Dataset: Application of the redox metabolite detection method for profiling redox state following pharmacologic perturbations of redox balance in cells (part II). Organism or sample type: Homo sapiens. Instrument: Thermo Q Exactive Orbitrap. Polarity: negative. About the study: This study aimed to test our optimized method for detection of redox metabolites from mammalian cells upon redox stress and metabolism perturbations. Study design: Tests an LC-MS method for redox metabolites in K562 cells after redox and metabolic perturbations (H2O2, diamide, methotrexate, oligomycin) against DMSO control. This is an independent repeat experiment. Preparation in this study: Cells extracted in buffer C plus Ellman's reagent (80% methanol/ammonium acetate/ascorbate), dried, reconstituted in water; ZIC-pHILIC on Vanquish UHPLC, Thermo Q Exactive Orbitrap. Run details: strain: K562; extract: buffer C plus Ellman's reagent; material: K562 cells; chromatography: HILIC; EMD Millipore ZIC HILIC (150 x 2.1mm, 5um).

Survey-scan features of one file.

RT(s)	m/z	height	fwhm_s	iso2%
1065	121.030	4.2e5	20	-
1065	194.953	1.0e5	171	-
1074	394.966	7.5e5	27	9
1074	94.993	4.5e5	15	-
1078	335.017	7.7e4	245	-
1080	90.971	3.2e5	53	-
1080	115.076	2.6e5	15	-
1080	180.958	7.5e4	226	-
1082	128.035	5.7e5	11	-
1082	89.024	2.5e5	9	-
1085	96.970	3.1e5	42	-
1087	100.986	3.1e5	236	-
1089	128.035	5.9e5	7	-
1089	222.915	2.0e5	240	-
1089	246.930	7.3e4	78	-
1093	143.108	4.5e5	11	-
1096	94.981	6.7e5	7	-
1096	121.030	3.9e5	13	-
1096	78.959	7.5e4	26	-
1098	100.986	3.4e5	11	-
1100	94.993	4.6e5	33	-
1100	115.077	2.5e5	20	-
1102	128.035	5.6e5	18	-
1104	143.108	4.3e5	15	-
1104	156.909	1.6e5	28	-
1104	160.910	5.9e4	28	-
1104	234.945	5.7e4	82	-
1107	100.986	4.7e5	9	-
1107	158.909	5.8e4	26	-
1111	122.968	7.0e5	31	-
1111	262.908	1.2e5	94	-
1111	264.908	1.2e5	23	-
1111	306.922	1.1e5	22	-
1112	328.880	1.2e5	33	-
1112	394.852	9.2e4	11	-
1113	94.981	7.0e5	11	-
1113	304.901	6.9e4	11	-
1114	344.878	1.1e5	12	-
1114	370.873	1.0e5	10	-
1115	140.978	3.6e5	9	-
1115	364.874	1.1e5	8	-
1115	436.845	1.0e5	8	-
1115	311.892	9.9e4	8	-
1115	291.895	9.4e4	8	-
1115	478.858	9.2e4	9	-
1115	397.860	9.1e4	9	-
1115	434.844	8.4e4	11	-
1115	417.856	8.0e4	8	-
1115	439.863	7.7e4	7	-
1115	450.842	6.6e4	9	-
1115	356.885	6.3e4	10	-
1115	670.757	5.7e4	7	-
1115	588.794	5.7e4	4	-
1116	386.881	6.3e4	8	-
1117	120.972	2.2e5	83	-
1117	629.787	7.3e4	5	-
1117	396.862	7.1e4	8	-
1117	523.820	6.7e4	5	-
1117	641.778	6.4e4	5	-
1117	376.866	6.1e4	9	-
1117	333.899	6.0e4	7	-
1120	115.076	3.3e5	28	-
1122	877.713	3.1e5	9	-
1122	73.029	3.0e5	82	-
1122	80.965	2.1e5	30	-
1124	228.943	1.8e5	6	-
1126	89.024	3.2e5	43	-
1126	200.957	2.2e5	6	-
1126	438.866	1.2e5	6	-
1126	250.145	7.9e4	12	-
1126	223.028	7.7e4	6	-
1128	228.943	2.6e5	9	-
1128	314.919	1.8e5	26	-
1128	352.863	1.1e5	6	-
1128	394.853	1.1e5	6	-
1128	291.895	8.2e4	9	-
1130	80.012	7.3e5	15	-
1130	123.971	5.1e5	32	-
1130	295.405	4.0e5	16	-
1130	313.918	3.3e5	5	-
1130	101.989	2.6e5	11	-
1130	101.061	2.4e5	363	-
1130	362.892	1.8e5	17	-
1130	633.797	1.8e5	19	-
1130	239.060	1.2e5	6	-
1130	246.898	1.1e5	6	-
1133	791.744	7.5e5	23	-
1133	124.972	4.5e5	30	-
1133	931.697	3.8e5	17	-
1133	334.918	2.9e5	9	-
1133	294.921	2.8e5	6	-
1133	269.928	2.5e5	16	-
1133	266.929	2.4e5	6	-
1133	416.900	2.3e5	19	-
1133	372.894	1.7e5	9	-
1133	91.638	1.6e5	9	-
1133	739.262	1.6e5	9	-
1133	454.352	1.1e5	13	-
1133	458.826	1.0e5	6	-
1134	696.774	1.6e5	28	-
